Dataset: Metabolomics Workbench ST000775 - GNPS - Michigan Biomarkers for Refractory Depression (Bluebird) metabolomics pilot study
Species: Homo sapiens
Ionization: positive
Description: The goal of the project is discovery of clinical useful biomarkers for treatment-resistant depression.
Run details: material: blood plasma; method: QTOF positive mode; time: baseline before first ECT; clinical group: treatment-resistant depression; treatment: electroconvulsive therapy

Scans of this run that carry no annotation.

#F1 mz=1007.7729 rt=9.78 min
59.064[3]
184.079[2]
195.034[2]
429.372[4]
430.354[1]
430.378[2]
445.369[3]
446.370[1]
813.639[3]
813.681[3]
813.773[1]
837.661[1]
922.633[1]
922.684[2]
922.717[2]
927.595[1]
927.683[1]
947.665[3]
947.701[1]
949.713[1]
1007.774[100]

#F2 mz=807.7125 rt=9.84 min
59.064[11]
184.074[3]
185.077[1]
524.523[1]
533.445[1]
534.449[1]
549.476[1]
624.480[1]
722.472[1]
748.558[2]
772.646[1]
790.684[1]
807.712[100]

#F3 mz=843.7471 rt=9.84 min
261.221[7]
262.224[4]
337.274[4]
522.454[5]
543.437[6]
544.443[14]
545.454[47]
546.457[84]
547.469[53]
548.473[100]
549.484[11]
550.488[19]
569.453[8]
570.457[17]
571.468[17]
572.472[39]
573.483[8]
574.487[19]
575.500[4]
576.503[9]
597.483[31]
598.489[74]
599.498[14]
600.504[32]
601.517[5]
602.517[12]
808.684[12]
826.695[88]

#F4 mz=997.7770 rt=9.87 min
429.372[100]
445.366[11]
487.422[2]

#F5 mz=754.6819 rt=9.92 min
123.119[1]
453.383[2]
467.401[5]
467.413[1]
472.393[1]
481.419[28]
495.442[34]
509.451[47]
523.466[12]
537.485[17]
551.501[2]
565.523[2]
754.688[100]

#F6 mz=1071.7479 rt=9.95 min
116.969[6]
195.036[99]
1071.748[100]

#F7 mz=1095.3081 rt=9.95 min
59.063[3]
184.070[1]
195.037[23]
666.622[2]
824.658[3]
848.665[1]
851.681[3]
899.692[1]
899.737[3]
900.706[36]
901.678[1]
901.717[19]
949.717[1]
950.715[2]
1029.836[7]
1076.907[3]
1095.320[100]

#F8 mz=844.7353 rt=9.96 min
211.206[2]
237.222[2]
245.228[3]
261.221[2]
263.237[9]
285.243[3]
311.259[3]
319.264[2]
337.274[4]
545.454[28]
547.468[100]
549.487[10]
571.470[4]
573.483[78]
575.499[5]
599.499[78]
601.515[22]
809.696[9]
827.706[61]
842.020[5]
844.730[75]

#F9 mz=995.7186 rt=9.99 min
116.970[4]
195.036[100]
221.085[4]
295.102[4]
296.099[2]
369.123[3]
647.499[4]
648.501[10]
649.510[11]
650.521[20]
674.520[5]
695.488[3]
850.701[3]
978.715[2]
978.766[6]

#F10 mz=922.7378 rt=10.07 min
287.237[6]
288.240[5]
337.274[9]
338.277[9]
339.285[8]
340.293[5]
574.488[15]
575.495[15]
576.504[11]
577.505[9]
599.503[29]
600.503[82]
601.508[100]
602.519[57]
603.522[58]
621.484[6]
622.489[20]
623.494[34]
624.503[45]
625.506[58]
626.519[15]
627.522[18]
648.507[6]
649.509[11]
651.520[7]
887.734[8]
905.746[95]
919.798[8]

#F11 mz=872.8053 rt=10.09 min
243.211[3]
261.221[6]
262.225[5]
263.235[5]
264.240[3]
313.273[3]
337.273[3]
338.277[3]
571.468[4]
572.469[14]
573.481[42]
574.487[81]
575.492[100]
576.502[70]
577.506[72]
578.516[3]
579.516[3]
597.483[15]
598.487[54]
599.492[73]
600.503[37]
601.506[47]
602.517[7]
603.522[8]
837.717[14]
854.724[3]
855.727[96]
869.939[6]

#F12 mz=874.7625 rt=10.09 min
59.063[1]
262.223[1]
263.233[1]
339.281[1]
572.466[1]
573.478[2]
574.486[5]
575.491[11]
576.497[13]
577.503[13]
578.511[7]
579.514[4]
597.482[1]
598.482[2]
599.490[5]
600.495[8]
601.500[9]
602.509[4]
603.513[3]
604.527[1]
839.733[1]
857.733[14]
871.949[1]
874.760[100]

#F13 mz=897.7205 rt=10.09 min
245.226[2]
261.221[6]
262.224[3]
263.236[6]
264.240[3]
317.246[2]
337.272[5]
338.276[3]
339.288[3]
574.485[3]
597.483[39]
598.486[57]
599.497[75]
600.500[92]
601.515[42]
602.516[59]
604.534[2]
626.516[3]
862.729[15]
879.731[4]
880.736[100]
894.880[5]

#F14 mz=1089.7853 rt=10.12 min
116.967[2]
195.036[17]
237.084[100]
575.492[3]
901.703[3]
925.701[3]
925.730[3]
1072.683[7]
1089.784[13]

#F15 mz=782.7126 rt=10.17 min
184.073[21]
481.425[3]
495.439[10]
509.454[50]
523.468[44]
537.484[39]
551.502[6]
565.520[6]
782.718[100]

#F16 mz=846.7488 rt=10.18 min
211.207[2]
237.222[5]
239.238[3]
245.227[4]
263.237[13]
265.253[4]
285.242[3]
311.259[2]
313.275[4]
319.264[3]
337.274[3]
339.290[3]
547.468[81]
549.484[100]
573.484[94]
575.499[88]
577.513[5]
601.514[82]
603.529[6]
811.713[9]
829.722[47]
844.030[9]
846.747[61]

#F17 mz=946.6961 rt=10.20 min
203.180[2]
269.227[3]
287.238[3]
293.226[3]
311.237[5]
313.263[2]
337.273[3]
339.288[7]
599.500[11]
601.516[100]
623.501[5]
625.516[45]
627.532[3]
647.500[28]
649.515[24]
673.514[6]
911.743[2]
929.753[30]
943.721[2]

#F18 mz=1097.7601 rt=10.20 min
116.968[5]
193.022[2]
195.036[65]
243.088[2]
337.278[2]
339.292[2]
599.495[5]
601.520[22]
623.501[2]
625.524[5]
627.519[4]
647.525[8]
649.509[15]
667.461[2]
847.764[3]
851.702[6]
851.739[7]
873.763[3]
873.775[4]
902.693[3]
902.728[15]
903.727[81]
927.730[5]
1053.700[10]
1053.737[2]
1097.758[100]

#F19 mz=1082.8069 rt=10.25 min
59.065[4]
195.036[15]
196.047[2]
237.086[2]
253.089[100]
254.095[24]
601.518[5]
713.506[6]
715.462[4]
716.402[4]
716.424[11]
872.749[15]
877.722[12]
878.686[3]
878.740[17]
887.757[5]
888.777[24]
934.693[5]
1038.668[6]
1048.662[5]
1082.802[61]

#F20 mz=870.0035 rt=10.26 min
135.117[17]
161.131[15]
173.108[12]
184.073[12]
525.454[7]
549.484[10]
551.495[56]
571.465[28]
573.490[43]
573.514[21]
575.496[43]
577.507[21]
597.458[29]
597.496[44]
599.496[43]
599.514[15]
811.610[34]
811.663[34]
852.707[100]
853.722[17]
855.692[26]
855.711[17]

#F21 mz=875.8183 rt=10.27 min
263.235[3]
264.240[3]
573.483[5]
574.486[13]
575.494[39]
576.502[71]
577.507[100]
578.510[81]
579.521[15]
580.523[11]
599.497[10]
600.503[34]
601.507[70]
602.511[65]
603.522[17]
604.524[14]
840.731[8]
857.746[3]
858.747[64]
872.954[4]

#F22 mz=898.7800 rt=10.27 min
245.227[4]
261.222[5]
263.237[10]
265.253[5]
319.263[3]
337.273[6]
339.289[8]
525.463[3]
543.473[2]
575.500[7]
597.578[2]
599.497[87]
601.512[100]
602.548[2]
603.122[6]
603.527[36]
617.509[3]
625.514[6]
627.529[3]
863.742[15]
881.750[82]
895.890[7]
898.775[62]

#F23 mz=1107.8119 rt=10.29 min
59.064[5]
195.036[17]
253.090[100]
913.783[13]
927.714[6]
927.748[3]
1107.816[6]

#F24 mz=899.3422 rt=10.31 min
261.221[3]
263.237[4]
265.253[3]
337.273[3]
339.288[4]
575.500[6]
576.504[4]
599.499[82]
600.504[44]
601.514[100]
602.518[50]
603.531[22]
604.534[13]
625.515[6]
626.517[4]
863.742[3]
864.743[4]
881.752[26]
882.755[35]

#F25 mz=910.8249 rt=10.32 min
203.179[5]
262.254[4]
264.268[4]
269.226[5]
287.236[8]
313.255[5]
327.289[5]
337.273[4]
339.287[5]
563.499[18]
575.497[4]
577.515[17]
587.497[4]
589.515[100]
591.529[12]
599.498[4]
601.514[8]
611.497[29]
612.601[7]
613.514[25]
623.498[26]
625.514[13]
630.614[6]
637.512[13]
651.529[12]
875.740[4]
892.839[40]
893.750[46]

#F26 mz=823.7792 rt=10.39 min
522.460[2]
523.470[43]
524.474[72]
549.486[56]
550.489[100]
551.501[14]
552.504[29]
577.517[28]
578.520[66]
806.726[4]

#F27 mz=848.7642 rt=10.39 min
237.222[2]
239.237[5]
263.237[5]
265.253[4]
313.274[6]
547.469[3]
549.482[86]
551.498[71]
573.660[4]
575.498[100]
576.509[2]
577.072[7]
577.512[64]
603.530[45]
813.727[3]
831.737[15]
846.037[7]
848.761[45]

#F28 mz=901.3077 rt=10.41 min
265.255[2]
339.291[3]
577.516[6]
578.521[16]
579.522[18]
580.524[3]
596.852[3]
597.862[2]
599.504[3]
600.510[7]
601.515[100]
602.520[44]
603.531[52]
604.537[21]
612.890[2]
626.518[5]
627.525[7]
883.765[13]
884.770[9]
901.312[8]

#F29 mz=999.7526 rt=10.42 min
100.115[9]
116.970[4]
117.108[2]
142.123[6]
143.086[2]
143.117[8]
195.036[100]
575.505[4]
577.513[2]
578.511[2]
601.523[6]
603.525[5]
879.733[20]
879.776[7]
881.733[9]
917.753[4]
939.750[6]
939.788[6]
940.723[2]
955.763[5]
957.743[3]
982.763[5]
999.754[51]

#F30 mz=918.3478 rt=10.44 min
611.899[4]
612.882[29]
613.886[100]
614.894[29]
615.891[2]
915.395[3]
918.342[67]

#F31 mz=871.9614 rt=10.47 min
123.115[4]
184.071[11]
261.226[7]
550.491[8]
552.509[8]
571.467[11]
572.478[16]
572.574[32]
573.462[5]
573.487[39]
574.487[100]
574.527[5]
574.584[8]
575.495[32]
575.519[14]
576.498[50]
597.481[30]
598.477[28]
598.494[21]
599.497[53]
600.497[19]
600.518[17]
601.506[8]
618.490[6]
854.683[7]
854.730[77]
854.837[5]

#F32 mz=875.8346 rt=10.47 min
239.239[3]
245.227[2]
263.238[9]
264.241[4]
265.254[5]
266.258[2]
313.275[5]
314.278[3]
339.290[4]
340.293[2]
574.487[3]
574.657[2]
575.499[69]
576.502[90]
577.514[67]
578.517[84]
600.588[3]
601.514[73]
602.518[100]
603.535[13]
604.532[27]
840.746[9]
858.756[47]
872.970[8]

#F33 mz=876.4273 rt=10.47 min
263.237[3]
264.239[2]
265.252[3]
575.500[42]
576.503[91]
577.511[75]
578.518[84]
579.523[43]
601.516[39]
602.519[100]
603.523[56]
604.536[9]
605.537[5]
841.750[2]
858.757[9]
859.760[14]

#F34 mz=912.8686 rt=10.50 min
264.268[13]
287.236[6]
327.291[4]
339.288[5]
565.517[4]
577.519[5]
589.516[9]
591.531[70]
599.501[13]
601.514[11]
603.529[11]
607.848[12]
608.856[49]
609.862[57]
610.868[43]
611.875[31]
612.604[4]
612.884[18]
613.516[22]
613.888[8]
614.618[15]
615.531[15]
625.517[22]
627.533[6]
630.615[4]
639.532[7]
894.857[100]
895.768[23]

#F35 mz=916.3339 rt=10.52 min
59.063[3]
610.869[10]
611.874[80]
612.881[73]
613.887[33]
614.891[4]
916.329[100]

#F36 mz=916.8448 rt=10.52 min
59.064[18]
610.870[4]
611.875[40]
612.882[100]
613.888[52]
614.889[6]

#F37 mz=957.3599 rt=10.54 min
59.063[6]
100.112[1]
957.356[100]

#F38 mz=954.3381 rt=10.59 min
122.082[6]
315.269[6]
339.291[4]
341.287[5]
576.499[5]
577.520[12]
578.517[23]
601.524[4]
603.532[35]
604.534[59]
605.533[16]
606.548[5]
626.523[4]
629.547[5]
652.523[4]
653.546[40]
654.553[100]
655.556[28]
656.565[13]
679.556[6]
679.579[4]
680.568[24]
681.566[7]
760.583[11]
936.751[4]
936.808[60]
937.802[28]
954.326[7]

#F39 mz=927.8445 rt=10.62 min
203.179[8]
204.183[2]
269.226[7]
270.230[3]
287.236[12]
288.241[6]
339.289[8]
340.290[4]
341.303[7]
342.308[4]
577.517[9]
578.519[15]
580.534[3]
603.529[11]
604.534[21]
605.546[55]
606.550[100]
625.513[19]
626.519[41]
627.529[27]
628.534[56]
629.550[4]
630.548[7]
653.546[8]
654.549[20]
892.777[5]
910.787[53]
924.832[4]

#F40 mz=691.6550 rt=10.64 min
135.118[2]
147.118[4]
161.133[4]
175.149[2]
243.211[3]
369.351[85]
370.355[100]
674.591[3]

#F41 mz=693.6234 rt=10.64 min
148.122[2]
161.134[3]
162.136[3]
244.213[2]
259.244[2]
369.349[30]
370.354[90]
371.359[100]
372.360[41]
676.598[4]
693.623[54]

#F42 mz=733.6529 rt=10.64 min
58.900[5]
59.062[100]
59.069[14]
60.063[20]
60.074[20]
151.146[8]
184.075[35]
369.348[97]
370.342[25]

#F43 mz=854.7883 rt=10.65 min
240.235[1]
523.484[1]
551.495[2]
552.500[4]
553.509[14]
554.511[14]
555.513[10]
577.512[1]
578.521[7]
579.523[19]
580.526[26]
581.529[17]
696.561[1]
837.776[1]
854.791[100]

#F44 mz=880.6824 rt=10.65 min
239.236[2]
265.252[4]
575.494[7]
577.510[24]
578.520[37]
579.522[90]
580.526[100]
581.530[59]
582.537[5]
583.543[3]
603.525[16]
604.536[17]
605.538[53]
606.542[68]
607.544[43]
863.789[6]
876.801[2]

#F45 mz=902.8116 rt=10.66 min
263.237[3]
265.253[7]
339.289[6]
575.501[9]
577.517[12]
601.514[53]
603.529[100]
604.566[4]
604.933[3]
605.142[8]
605.544[48]
629.547[22]
867.775[4]
885.784[30]
899.910[6]
902.808[59]

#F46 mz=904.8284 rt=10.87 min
265.252[5]
339.289[2]
341.304[2]
575.501[4]
577.516[26]
603.529[84]
604.542[2]
605.544[100]
607.559[20]
631.562[31]
887.801[12]
901.917[5]
904.824[70]

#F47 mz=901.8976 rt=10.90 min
252.269[5]
340.294[3]
578.516[3]
580.547[3]
599.498[6]
600.504[10]
600.601[3]
601.516[48]
602.518[100]
602.622[43]
603.529[35]
604.535[55]
604.627[5]
627.534[3]
628.534[8]
866.745[2]
866.778[2]
884.758[7]
884.787[13]
884.876[9]
884.904[4]

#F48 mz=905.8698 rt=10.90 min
265.252[3]
576.503[3]
577.516[7]
578.521[12]
603.532[54]
604.535[83]
605.547[72]
606.550[100]
607.565[8]
608.566[16]
631.563[7]
632.567[18]
888.804[9]
902.920[4]

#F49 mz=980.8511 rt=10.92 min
122.080[1]
184.073[1]
263.236[1]
287.237[2]
575.493[1]
599.510[3]
601.518[1]
603.536[4]
605.560[1]
623.500[1]
629.551[2]
631.569[7]
633.579[6]
653.557[1]
657.579[1]
659.556[1]
659.593[12]
661.594[1]
661.621[1]
676.993[1]
679.570[3]
681.582[4]
683.598[6]
786.598[11]
898.775[1]
945.787[2]
963.831[7]
980.849[100]

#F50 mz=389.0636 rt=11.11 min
116.968[29]
134.978[3]
195.036[100]
371.054[18]
389.067[6]

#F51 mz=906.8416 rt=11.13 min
577.516[8]
579.528[2]
605.546[63]
606.547[2]
607.561[37]
633.577[12]
635.590[2]
906.840[100]
